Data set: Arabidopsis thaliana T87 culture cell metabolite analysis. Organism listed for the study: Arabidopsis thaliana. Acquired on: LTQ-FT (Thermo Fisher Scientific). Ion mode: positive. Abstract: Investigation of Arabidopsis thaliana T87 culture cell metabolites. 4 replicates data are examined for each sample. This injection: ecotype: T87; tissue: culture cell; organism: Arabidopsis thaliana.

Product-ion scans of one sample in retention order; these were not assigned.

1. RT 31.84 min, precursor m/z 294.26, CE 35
250.13	91
249.07	999

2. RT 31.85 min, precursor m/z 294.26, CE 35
250.02	84
249.04	999
173.02	23

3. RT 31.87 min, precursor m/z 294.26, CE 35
250.09	60
249.05	999
173.15	22

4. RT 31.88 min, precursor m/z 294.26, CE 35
250.13	104
249.06	999
173.15	25

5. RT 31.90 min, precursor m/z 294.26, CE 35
250.16	96
249.07	999
173.09	22

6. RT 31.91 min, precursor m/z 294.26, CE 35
250.20	107
249.08	999
173.11	26

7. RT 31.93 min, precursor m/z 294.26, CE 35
250.15	79
249.08	999
173.16	24

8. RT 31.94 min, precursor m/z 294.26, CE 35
250.03	110
249.02	999

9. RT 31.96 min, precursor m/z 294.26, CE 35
250.07	106
249.06	999

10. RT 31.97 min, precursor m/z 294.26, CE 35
250.17	89
249.07	999
173.09	24

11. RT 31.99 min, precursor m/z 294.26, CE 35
250.08	97
249.02	999
173.01	22

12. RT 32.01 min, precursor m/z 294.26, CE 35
250.14	102
249.08	999
173.05	21

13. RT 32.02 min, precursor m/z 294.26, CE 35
250.14	101
249.03	999
173.09	22

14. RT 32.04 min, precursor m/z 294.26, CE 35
250.08	95
249.04	999

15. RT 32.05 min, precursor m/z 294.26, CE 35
250.06	94
249.00	999
173.02	23

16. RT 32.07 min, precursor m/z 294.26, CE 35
250.12	85
249.06	999
173.10	21

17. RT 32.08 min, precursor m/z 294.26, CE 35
250.04	73
249.09	999
173.02	22

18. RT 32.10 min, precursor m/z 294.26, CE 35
250.09	67
249.04	999
173.06	25

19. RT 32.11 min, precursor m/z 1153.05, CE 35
1139.16	260
1136.62	671
1134.48	368
1133.46	396
1132.32	270
1130.31	312
1129.21	243
1128.43	243
1126.30	257
1121.69	196
1120.77	407
1118.55	364
1116.46	999
1114.74	267
1105.41	153
1102.78	213
1100.01	207
1096.62	350
1083.18	238
1079.06	214
1062.71	257
1058.07	353
1051.07	354
1045.86	154
1044.62	403
1042.55	184
1034.99	205
1018.85	168
982.50	195
975.01	214
967.51	309
933.42	236
929.35	203
890.57	195
849.82	158
783.54	230

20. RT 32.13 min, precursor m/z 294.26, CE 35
250.10	93
249.06	999
173.14	26

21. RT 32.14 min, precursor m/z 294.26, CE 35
250.10	108
249.04	999
173.02	22

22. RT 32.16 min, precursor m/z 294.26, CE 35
250.09	114
249.03	999
173.05	26

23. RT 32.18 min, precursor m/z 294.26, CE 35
250.14	97
249.09	999
173.03	26

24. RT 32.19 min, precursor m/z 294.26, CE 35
250.07	110
249.06	999
173.00	31

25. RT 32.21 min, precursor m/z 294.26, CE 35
250.11	116
249.07	999
173.01	22

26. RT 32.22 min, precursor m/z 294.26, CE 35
250.12	82
249.06	999
173.07	21

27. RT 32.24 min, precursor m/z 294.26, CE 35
250.14	106
249.06	999
173.19	27

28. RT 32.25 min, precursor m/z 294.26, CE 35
250.04	85
249.09	999
173.16	25

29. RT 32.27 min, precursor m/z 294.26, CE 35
250.10	94
249.01	999
172.94	22

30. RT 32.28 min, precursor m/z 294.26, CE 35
250.12	93
249.08	999
173.14	28

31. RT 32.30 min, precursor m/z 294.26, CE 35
250.16	93
249.01	999
172.99	21

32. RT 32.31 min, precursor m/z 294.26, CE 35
250.08	106
249.05	999
173.03	21

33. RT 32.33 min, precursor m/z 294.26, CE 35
250.08	97
249.02	999
173.06	22

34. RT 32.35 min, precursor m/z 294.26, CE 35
250.13	88
249.01	999
173.05	21

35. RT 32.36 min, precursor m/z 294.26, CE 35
250.12	80
249.08	999

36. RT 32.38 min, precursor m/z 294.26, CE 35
250.02	95
249.04	999
173.03	25

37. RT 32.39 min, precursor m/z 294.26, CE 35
250.00	100
249.00	999
173.05	23

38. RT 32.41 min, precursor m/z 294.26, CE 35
250.12	82
249.04	999
173.10	28

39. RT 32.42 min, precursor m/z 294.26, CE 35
250.03	91
249.01	999
173.05	26

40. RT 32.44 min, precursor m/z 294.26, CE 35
250.16	80
249.08	999
173.03	22
